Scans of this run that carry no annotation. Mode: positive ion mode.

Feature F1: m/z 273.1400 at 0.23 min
LARGE (50-100%)	273.1421,153.0998,143.0315,111.0893
MEDIUM (10-50%)	238.1189,237.1209,212.8525,196.8784,183.1104
SMALL (0-10%)	255.1302,214.8513,198.8761,190.0970,185.0426,173.0426,168.0636,165.0996,123.0892,114.8929,113.0208,112.8959,112.0866,96.9218,95.0604,95.0103,90.9765,72.0810

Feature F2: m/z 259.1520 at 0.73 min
LARGE (50-100%)	259.1512
MEDIUM (10-50%)	84.0809
SMALL (0-10%)	238.9339,153.0298,123.0436,110.0712,103.8929,101.0601,86.0966,81.0335,70.0654,53.9019

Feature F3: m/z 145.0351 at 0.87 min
LARGE (50-100%)	122.0192
MEDIUM (10-50%)	118.0651,84.9598
SMALL (0-10%)	145.0351,117.0702,99.0441,97.0075,86.0964,85.0286

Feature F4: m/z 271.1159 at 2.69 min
LARGE (50-100%)	271.1143
MEDIUM (10-50%)	249.0687,231.0528,225.1395,225.0735,225.0368,197.0405,181.0491,179.0323,155.0690,155.0262,123.1166,119.9809,108.9367,102.0912,99.0439,86.0965,73.0285,70.0655

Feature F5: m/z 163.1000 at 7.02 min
LARGE (50-100%)	113.9637
MEDIUM (10-50%)	163.0977,131.9743,90.9477,72.9374
SMALL (0-10%)	154.9898,133.9533,125.9611,105.0333,100.0245,71.9294,55.9348

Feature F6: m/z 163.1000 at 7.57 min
LARGE (50-100%)	113.9637
MEDIUM (10-50%)	163.0978,131.9743,90.9477,72.9374
SMALL (0-10%)	154.9902,133.9533,123.0788,122.0713,112.9668,105.0334,71.9296

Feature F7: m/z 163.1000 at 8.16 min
LARGE (50-100%)	163.0978,113.9637
MEDIUM (10-50%)	131.9742,72.9374
SMALL (0-10%)	154.9902,133.9533,123.0791,122.0713,112.9668,105.0334,90.9477,71.9405,71.9296

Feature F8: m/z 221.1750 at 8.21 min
LARGE (50-100%)	156.9695
MEDIUM (10-50%)	138.9589,94.0263,81.0187
SMALL (0-10%)	179.9854,174.9796,138.0083,113.9636,113.0068,72.9373

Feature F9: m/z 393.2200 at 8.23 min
LARGE (50-100%)	329.1770
MEDIUM (10-50%)	347.1873,327.1626,311.1667,309.1505,307.1354
SMALL (0-10%)	361.1872,330.1801,232.2920,208.1004,64.0485

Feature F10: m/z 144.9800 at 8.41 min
LARGE (50-100%)	121.9662
MEDIUM (10-50%)	103.9556,62.9295
SMALL (0-10%)	144.9822

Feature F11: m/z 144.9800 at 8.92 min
LARGE (50-100%)	121.9662
MEDIUM (10-50%)	103.9555,62.9294
SMALL (0-10%)	144.9822

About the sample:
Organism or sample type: Homo sapiens
Acquired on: Q Exactive
Study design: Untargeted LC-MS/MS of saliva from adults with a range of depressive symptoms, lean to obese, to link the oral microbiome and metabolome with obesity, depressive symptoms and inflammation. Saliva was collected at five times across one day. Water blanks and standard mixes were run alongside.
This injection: extract: 80% methanol; time: 16:00 h; material: saliva
Dataset: SEED - Saliva Dataset
